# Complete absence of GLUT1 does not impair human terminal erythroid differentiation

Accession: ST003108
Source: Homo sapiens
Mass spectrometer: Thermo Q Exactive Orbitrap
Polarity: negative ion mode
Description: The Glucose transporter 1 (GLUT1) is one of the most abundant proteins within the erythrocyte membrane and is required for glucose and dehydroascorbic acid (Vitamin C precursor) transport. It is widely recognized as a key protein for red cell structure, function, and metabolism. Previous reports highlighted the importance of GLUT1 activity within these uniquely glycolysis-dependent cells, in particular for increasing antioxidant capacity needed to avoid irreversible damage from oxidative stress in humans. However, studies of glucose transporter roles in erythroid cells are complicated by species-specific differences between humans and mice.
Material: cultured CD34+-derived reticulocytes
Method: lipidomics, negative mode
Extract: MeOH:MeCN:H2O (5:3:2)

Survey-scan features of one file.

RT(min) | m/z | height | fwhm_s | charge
1.45 | 495.2720 | 2.2e4 | 2 | -
1.45 | 453.1687 | 1.8e4 | 9 | -
1.45 | 215.1283 | 1.6e4 | 56 | -
1.45 | 327.1639 | 1.3e4 | 3 | -
1.45 | 204.0258 | 1.2e4 | 25 | -
1.45 | 216.9917 | 1.1e4 | 25 | -
1.45 | 271.9406 | 2.7e4 | 25 | -
1.45 | 593.2407 | 1.7e4 | 3 | -
1.45 | 383.1095 | 1.2e4 | 4 | -
1.45 | 257.2121 | 1.1e4 | 4 | -
1.45 | 195.0769 | 1.1e4 | 17 | -
1.45 | 283.2280 | 9.4e3 | 2 | -
1.46 | 487.2549 | 1.4e4 | 3 | -
1.46 | 203.9994 | 1.0e4 | 9 | -
1.46 | 258.9006 | 9.9e3 | 4 | -
1.46 | 1085.1285 | 9.1e3 | 3 | -
1.47 | 305.1975 | 1.7e4 | 16 | -
1.47 | 482.7733 | 1.7e4 | 2 | -
1.47 | 286.1662 | 1.7e4 | 28 | -
1.48 | 280.0614 | 4.5e4 | 2 | -
1.48 | 187.0091 | 1.7e4 | 25 | -
1.48 | 153.0910 | 1.3e4 | 26 | -
1.48 | 191.9831 | 1.1e5 | 108 | -
1.48 | 236.9915 | 2.7e4 | 56 | -
1.48 | 174.9537 | 2.1e4 | 62 | -
1.48 | 179.0705 | 1.9e4 | 82 | -
1.48 | 192.1022 | 1.4e4 | 28 | -
1.49 | 257.1756 | 4.5e4 | 4 | -
1.49 | 220.9954 | 4.4e4 | 101 | -
1.49 | 311.0886 | 3.9e4 | 8 | -
1.49 | 216.8534 | 2.9e4 | 5 | -
1.49 | 159.9382 | 2.5e4 | 54 | -
1.49 | 171.0764 | 2.3e4 | 6 | -
1.49 | 173.0810 | 2.3e4 | 86 | -
1.49 | 745.1383 | 2.2e4 | 6 | -
1.49 | 237.1239 | 2.1e4 | 14 | -
1.49 | 182.1178 | 1.4e4 | 11 | -
1.49 | 179.0551 | 1.2e4 | 5 | -
1.50 | 211.5564 | 1.7e5 | 3 | -
1.50 | 377.1057 | 1.2e5 | 3 | -
1.50 | 381.1656 | 1.1e5 | 3 | -
1.50 | 397.1398 | 1.1e5 | 3 | -
1.50 | 345.1679 | 1.1e5 | 3 | -
1.50 | 309.1711 | 1.0e5 | 3 | -
1.50 | 378.1324 | 8.0e4 | 3 | -
1.50 | 967.1931 | 6.6e4 | 4 | -
1.50 | 369.1917 | 6.4e4 | 3 | -
1.50 | 383.1950 | 6.3e4 | 2 | -
1.50 | 367.2121 | 5.3e4 | 3 | -
1.50 | 335.1399 | 5.1e4 | 3 | -
1.50 | 197.0925 | 4.8e4 | 84 | -
1.50 | 235.9679 | 4.4e4 | 7 | -
1.50 | 221.1174 | 4.3e4 | 2 | -
1.50 | 400.1144 | 4.1e4 | 2 | -
1.50 | 183.1382 | 3.5e4 | 24 | -
1.50 | 214.1443 | 3.4e4 | 4 | -
1.50 | 221.1291 | 3.3e4 | 8 | -
1.50 | 164.0204 | 3.0e4 | 69 | -
1.50 | 811.5337 | 2.9e4 | 5 | -
1.50 | 213.1236 | 2.6e4 | 5 | -
1.50 | 1116.2118 | 2.5e4 | 6 | -
1.50 | 199.1082 | 2.3e4 | 8 | -
1.50 | 209.1177 | 1.8e4 | 9 | -
1.51 | 276.7041 | 1.5e5 | 3 | -
1.51 | 211.1333 | 1.5e5 | 4 | -
1.51 | 291.1598 | 1.3e5 | 3 | -
1.51 | 232.1832 | 7.2e4 | 3 | -
1.51 | 130.0398 | 6.2e4 | 72 | -
1.51 | 209.1289 | 5.8e4 | 115 | -
1.51 | 175.1118 | 5.7e4 | 3 | -
1.51 | 194.9051 | 5.6e4 | 69 | -
1.51 | 191.1068 | 5.2e4 | 4 | -
1.51 | 176.9594 | 4.6e4 | 4 | -
1.51 | 219.1747 | 3.9e4 | 4 | -
1.51 | 158.0812 | 3.7e4 | 69 | -
1.51 | 255.1347 | 3.6e4 | 8 | -
1.51 | 461.1812 | 3.5e4 | 4 | -
1.51 | 815.1772 | 2.9e4 | 4 | -
1.51 | 159.1016 | 2.7e4 | 24 | -
1.51 | 1028.1559 | 2.7e4 | 5 | -
1.51 | 174.1127 | 2.6e4 | 119 | -
1.51 | 211.9186 | 2.5e4 | 7 | -
1.51 | 224.1404 | 2.5e4 | 27 | -
1.51 | 154.0499 | 2.4e4 | 9 | -
1.51 | 143.0813 | 2.1e4 | 6 | -
1.51 | 213.1127 | 2.0e4 | 61 | -
1.51 | 167.0897 | 1.8e4 | 34 | -
1.51 | 158.0893 | 1.4e4 | 27 | -
1.52 | 211.1083 | 7.0e4 | 155 | -
1.52 | 174.9916 | 4.8e4 | 69 | -
1.52 | 220.1465 | 4.1e4 | 4 | -
1.52 | 228.9789 | 3.7e4 | 26 | -
1.52 | 166.9927 | 3.6e4 | 138 | -
1.52 | 240.9684 | 3.6e4 | 68 | -
1.52 | 285.2070 | 3.1e4 | 6 | -
1.52 | 202.9868 | 3.0e4 | 54 | -
1.52 | 238.9125 | 2.9e4 | 20 | -
1.52 | 145.0858 | 2.7e4 | 87 | -
1.52 | 182.0087 | 2.7e4 | 32 | -
1.52 | 875.1455 | 2.3e4 | 12 | -
1.52 | 197.1176 | 2.2e4 | 136 | -
1.52 | 142.0498 | 2.1e4 | 93 | -
1.52 | 169.0609 | 2.0e4 | 6 | -
1.52 | 224.1287 | 1.7e4 | 27 | -
1.52 | 175.9615 | 1.7e4 | 42 | -
1.52 | 172.1050 | 1.6e4 | 61 | -
1.53 | 137.0708 | 7.1e4 | 69 | -
1.53 | 190.9852 | 3.0e4 | 99 | -
1.53 | 169.1224 | 2.3e4 | 93 | -
1.53 | 202.0979 | 2.2e4 | 11 | -
1.53 | 135.0552 | 2.0e4 | 49 | -
1.53 | 174.8600 | 1.6e4 | 26 | -
1.53 | 203.0929 | 1.6e4 | 10 | -
1.53 | 132.0442 | 1.2e4 | 10 | -
1.54 | 311.2230 | 5.1e4 | 10 | -
1.54 | 339.1685 | 4.4e4 | 2 | -
1.54 | 250.1559 | 1.8e4 | 3 | -
1.54 | 155.1066 | 1.7e4 | 56 | -
1.54 | 255.0876 | 1.6e4 | 4 | -
1.54 | 364.2493 | 1.2e5 | 2 | 1
1.54 | 866.5384 | 6.8e4 | 3 | 1
1.54 | 478.2528 | 6.0e4 | 13 | -
1.54 | 160.9344 | 3.4e4 | 102 | -
1.54 | 380.9765 | 2.6e4 | 2 | -
1.55 | 238.9686 | 7.7e4 | 108 | -
1.56 | 198.0878 | 1.3e4 | 10 | -
1.56 | 295.2278 | 1.2e4 | 5 | -
1.56 | 267.1138 | 4.0e4 | 4 | -
1.56 | 325.1193 | 3.7e4 | 2 | -
1.56 | 803.1048 | 9.8e3 | 4 | -
1.56 | 217.0130 | 9.0e3 | 2 | -
1.57 | 793.3807 | 2.5e4 | 4 | -
1.57 | 293.2122 | 2.2e4 | 9 | -
1.57 | 157.0346 | 1.9e4 | 42 | -
1.57 | 263.1652 | 1.5e4 | 4 | -
1.57 | 270.2075 | 1.4e4 | 3 | -
1.57 | 213.9078 | 1.1e4 | 7 | -
1.57 | 162.0186 | 1.1e4 | 3 | -
1.57 | 338.9888 | 9.8e3 | 6 | -
1.58 | 549.3072 | 5.1e4 | 2 | -
1.58 | 235.9859 | 9.8e3 | 5 | -
1.58 | 211.0972 | 9.4e3 | 3 | -
1.58 | 218.9579 | 8.0e3 | 8 | -
1.59 | 249.1494 | 1.3e5 | 3 | 1
1.59 | 209.1541 | 3.6e4 | 3 | -
1.59 | 207.1384 | 3.4e4 | 8 | -
1.59 | 299.2228 | 2.0e4 | 3 | -
1.59 | 234.1246 | 1.5e4 | 30 | -
1.59 | 198.0765 | 9.6e3 | 6 | -
1.59 | 217.0131 | 9.3e3 | 2 | -
1.60 | 201.9054 | 1.5e4 | 36 | -
1.60 | 181.0862 | 1.1e4 | 7 | -
1.60 | 136.0504 | 8.8e3 | 9 | -
1.60 | 291.1967 | 2.8e4 | 2 | -
1.60 | 196.1085 | 1.2e4 | 6 | -
1.60 | 461.1158 | 9.0e3 | 3 | -
1.61 | 295.1373 | 6.9e4 | 4 | 1
1.61 | 241.1806 | 6.9e4 | 133 | -
1.61 | 469.2442 | 4.7e4 | 2 | -
1.61 | 472.2187 | 2.6e4 | 2 | -
1.61 | 257.1505 | 1.7e4 | 51 | -
1.61 | 513.3067 | 1.6e4 | 2 | -
1.61 | 242.1395 | 1.1e4 | 6 | -
1.61 | 1159.1682 | 9.8e3 | 3 | -
1.61 | 144.0443 | 8.2e3 | 5 | -
1.62 | 866.5389 | 6.3e4 | 2 | -
1.62 | 262.1561 | 1.5e4 | 24 | -
1.62 | 178.0865 | 9.9e3 | 7 | -
1.62 | 376.9872 | 9.3e3 | 6 | -
1.62 | 160.0968 | 9.2e3 | 8 | -
1.62 | 173.0923 | 8.5e3 | 2 | -
1.62 | 229.1191 | 8.2e3 | 3 | -
1.62 | 346.1773 | 2.7e4 | 2 | -
1.62 | 277.1651 | 2.1e4 | 8 | -
1.62 | 341.1794 | 1.5e4 | 4 | -
1.62 | 253.1809 | 1.4e4 | 23 | -
1.62 | 315.1367 | 9.4e3 | 4 | -
1.63 | 418.9735 | 1.5e5 | 2 | -
1.63 | 241.1555 | 1.2e4 | 16 | -
1.63 | 157.0497 | 9.7e3 | 5 | -
1.63 | 191.0931 | 9.6e3 | 5 | -
1.63 | 392.9767 | 9.1e4 | 2 | -
1.63 | 462.9635 | 7.6e4 | 2 | -
1.63 | 476.9790 | 2.5e4 | 2 | -
1.63 | 222.1244 | 2.3e4 | 59 | -
1.63 | 593.2408 | 2.1e4 | 3 | -
1.63 | 239.1398 | 1.8e4 | 10 | -
1.63 | 240.8705 | 1.1e4 | 6 | -
1.63 | 817.1555 | 9.8e3 | 4 | -
1.63 | 186.1208 | 8.1e3 | 7 | -
1.64 | 283.1551 | 4.0e4 | 2 | -
1.64 | 277.1684 | 2.3e4 | 7 | -
1.64 | 216.9917 | 9.8e3 | 27 | -
1.64 | 179.0553 | 9.5e3 | 4 | -
1.64 | 182.9495 | 8.4e3 | 3 | -
1.64 | 234.9633 | 8.2e3 | 5 | -
1.64 | 194.1180 | 8.0e3 | 4 | -
1.65 | 427.2337 | 2.6e4 | 2 | -
1.65 | 487.2550 | 2.3e4 | 2 | -
1.65 | 237.9733 | 1.5e4 | 9 | -
